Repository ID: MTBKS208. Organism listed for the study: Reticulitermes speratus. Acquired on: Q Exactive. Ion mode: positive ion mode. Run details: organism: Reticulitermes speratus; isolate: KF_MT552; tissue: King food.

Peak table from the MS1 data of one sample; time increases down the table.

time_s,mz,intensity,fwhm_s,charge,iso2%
1392,358.308,7.0e4,9,-,-
1392,348.347,5.0e4,8,-,-
1394,495.300,6.7e4,9,-,-
1394,392.994,5.8e4,25,-,-
1394,420.279,5.5e4,7,-,-
1394,393.066,4.8e4,89,-,-
1397,256.087,1.6e5,175,-,-
1397,359.947,4.3e4,87,-,-
1397,272.222,4.2e4,7,-,-
1397,364.986,4.0e4,41,-,-
1399,505.390,1.4e5,17,2,-
1399,254.211,9.3e4,23,-,-
1399,304.292,7.6e4,32,-,-
1399,231.971,5.1e4,22,-,-
1399,306.190,5.0e4,44,-,-
1401,304.189,1.2e5,15,-,-
1401,414.173,8.5e4,164,-,-
1403,304.300,1.1e5,16,-,-
1403,287.205,1.1e5,29,-,-
1403,301.126,1.0e5,173,-,-
1403,392.192,4.4e4,51,-,-
1403,281.100,4.0e4,166,-,-
1405,304.312,9.1e4,28,-,-
1405,371.101,8.9e4,20,-,-
1405,336.008,6.5e4,163,-,-
1405,402.248,4.3e4,29,-,-
1407,304.272,1.5e5,179,-,-
1407,299.273,4.9e4,35,-,-
1407,390.249,4.2e4,34,-,-
1407,550.323,4.2e4,15,-,-
1409,357.236,7.4e4,17,-,-
1411,242.035,1.3e5,166,-,-
1411,330.966,6.6e4,95,-,-
1411,477.224,5.4e4,143,-,-
1411,494.297,5.1e4,116,-,-
1411,335.222,4.2e4,58,-,-
1412,483.377,1.6e5,16,2,-
1412,287.238,7.4e4,48,-,-
1414,227.070,7.5e4,94,-,-
1417,302.160,4.0e4,31,-,-
1419,468.305,7.8e4,42,-,-
1419,461.865,7.4e4,16,-,-
1419,652.412,5.6e4,133,-,-
1419,374.326,4.0e4,20,-,-
1421,504.348,7.5e4,9,-,-
1421,328.011,5.2e4,77,-,-
1423,386.399,1.6e5,11,1,-
1423,485.316,1.1e5,9,-,-
1423,265.195,9.2e4,144,-,-
1423,448.218,4.1e4,30,-,-
1425,461.363,9.7e4,14,-,-
1425,285.154,7.0e4,68,-,-
1425,378.978,5.6e4,72,-,-
1425,432.223,4.6e4,118,-,-
1425,340.063,4.2e4,102,-,-
1425,476.307,4.1e4,114,-,-
1425,534.291,4.1e4,64,-,-
1426,348.166,6.0e4,66,-,-
1426,473.132,5.4e4,103,-,-
1426,533.340,5.1e4,20,-,-
1426,522.291,5.0e4,119,-,-
1426,462.234,4.0e4,26,-,-
1428,357.236,6.1e4,63,-,-
1428,556.494,4.4e4,33,-,-
1428,248.186,4.1e4,82,-,-
1428,458.162,4.0e4,83,-,-
1430,688.201,4.8e4,30,-,-
1430,380.016,4.1e4,50,-,-
1430,353.353,4.0e4,12,-,-
1430,308.170,4.0e4,32,-,-
1432,360.991,1.4e5,7,-,-
1432,319.299,5.5e4,14,-,-
1432,269.247,4.5e4,138,-,-
1432,538.144,4.3e4,18,-,-
1432,321.206,4.2e4,81,-,-
1432,504.281,4.2e4,94,-,-
1432,223.064,4.0e4,20,-,-
1434,349.997,6.2e4,43,-,-
1434,260.194,6.0e4,217,-,-
1434,350.982,5.2e4,118,-,-
1434,271.190,4.9e4,18,-,-
1435,304.282,6.5e4,32,-,-
1435,860.668,6.4e4,19,-,-
1435,401.764,5.1e4,14,-,-
1435,548.307,4.5e4,43,-,-
1435,476.249,4.3e4,22,-,-
1435,388.196,4.1e4,57,-,-
1437,304.198,9.4e4,20,-,-
1437,313.144,4.3e4,25,-,-
1439,304.308,1.2e5,19,-,-
1439,287.205,1.0e5,62,-,-
1439,540.499,9.5e4,52,-,-
1439,394.207,5.2e4,39,-,-
1439,231.159,4.5e4,60,-,-
1440,446.197,4.1e4,63,-,-
1442,304.299,1.1e5,14,-,-
1442,304.193,9.9e4,31,-,-
1442,832.241,7.4e4,197,-,-
1442,227.201,4.4e4,60,-,-
1444,566.318,4.2e4,52,-,-
1446,454.265,5.0e4,107,-,-
1447,816.641,9.3e4,18,-,-
1447,350.060,4.8e4,161,-,-
1447,364.986,4.3e4,70,-,-
1447,302.972,4.3e4,83,-,-
1447,235.137,4.2e4,37,-,-
1447,283.263,4.0e4,77,-,-
1447,288.180,4.0e4,75,-,-
1449,385.221,4.8e4,75,-,-
1451,304.312,1.1e5,40,-,-
1451,318.263,4.4e4,80,-,-
1451,238.188,4.0e4,29,-,-
1453,304.293,7.2e4,15,-,-
1453,330.008,4.1e4,176,-,-
1454,237.091,1.5e5,380,-,-
1454,519.489,1.5e5,9,1,-
1454,304.198,8.1e4,16,-,-
1457,379.014,2.0e5,163,-,-
1457,304.303,1.3e5,18,-,-
1457,416.352,7.3e4,9,-,-
1457,301.201,6.1e4,22,-,-
1457,302.234,4.6e4,42,-,-
1458,304.189,1.5e5,26,-,-
1458,287.074,5.9e4,64,-,-
1458,533.341,5.2e4,61,-,-
1458,287.167,4.0e4,7,-,-
1460,220.039,1.2e5,168,-,-
1460,772.615,8.7e4,17,1,-
1460,550.218,4.3e4,94,-,-
1460,267.159,4.2e4,165,-,-
1460,526.483,4.0e4,29,-,-
1460,474.270,3.9e4,42,-,-
1462,272.222,1.6e5,11,-,-
1462,254.212,1.4e5,9,-,-
1462,414.358,6.1e4,15,-,-
1462,348.071,6.1e4,94,-,-
1462,271.227,4.6e4,40,-,-
1462,325.178,4.1e4,94,-,-
1462,239.200,4.0e4,31,-,-
1464,362.991,1.0e5,139,-,-
1465,438.234,4.3e4,58,-,-
1467,373.963,5.9e4,95,-,-
1467,533.843,4.1e4,15,-,-
1467,290.231,4.1e4,67,-,-
1467,355.284,4.1e4,66,-,-
1469,394.207,4.2e4,11,-,-
1469,300.025,4.0e4,138,-,-
1469,364.233,3.9e4,97,-,-
1471,950.636,1.1e5,8,-,-
1471,728.588,1.0e5,13,1,-
1471,259.079,8.4e4,173,-,-
1471,570.510,4.6e4,79,-,-
1471,462.234,4.1e4,24,-,-
1473,237.164,5.5e4,84,-,-
1473,360.238,4.0e4,30,-,-
1475,402.212,4.0e4,33,-,-
1477,334.222,4.5e4,60,-,-
1479,304.282,6.3e4,66,-,-
1479,302.196,4.6e4,77,-,-
1481,230.124,7.9e4,163,-,-
1481,238.064,5.6e4,76,-,-
1481,359.993,4.5e4,12,-,-
1482,390.212,8.4e4,213,-,-
1482,490.318,5.9e4,103,-,-
1484,338.218,4.4e4,23,-,-
1484,229.143,4.1e4,158,-,-
1486,684.563,7.6e4,16,-,-
1486,482.260,4.5e4,20,-,-
1488,950.636,1.3e5,11,-,-
1488,309.204,8.3e4,136,-,-
1488,287.238,7.6e4,20,-,-
1488,393.066,4.8e4,62,-,-
1489,360.311,4.1e4,26,-,-
1491,359.947,4.1e4,58,-,-
1493,329.040,5.4e4,43,-,-
1493,244.998,4.0e4,85,-,-
1496,676.298,4.9e4,48,-,-
1496,349.997,4.0e4,75,-,-
1496,398.363,3.9e4,18,-,-
1498,460.254,5.6e4,33,-,-
1498,390.249,4.7e4,66,-,-
1498,272.149,4.6e4,72,-,-
1498,251.128,4.2e4,109,-,-
1498,332.279,4.0e4,66,-,-
1500,321.206,4.2e4,55,-,-
1500,388.233,4.0e4,42,-,-
1502,408.280,1.0e5,9,-,-
1502,410.276,9.6e4,8,-,-
1504,394.207,4.6e4,15,-,-
1506,304.193,1.5e5,28,-,-
1506,287.205,9.3e4,12,-,-
1506,640.535,7.3e4,15,1,-
1506,566.318,4.2e4,14,-,-
1508,304.187,1.1e5,14,-,-
1508,251.143,1.1e5,149,-,-
1508,528.499,6.7e4,35,-,-
1508,388.196,4.7e4,73,-,-
1508,313.028,4.6e4,95,-,-
1508,550.323,4.3e4,70,-,-
1508,317.935,4.1e4,11,-,-
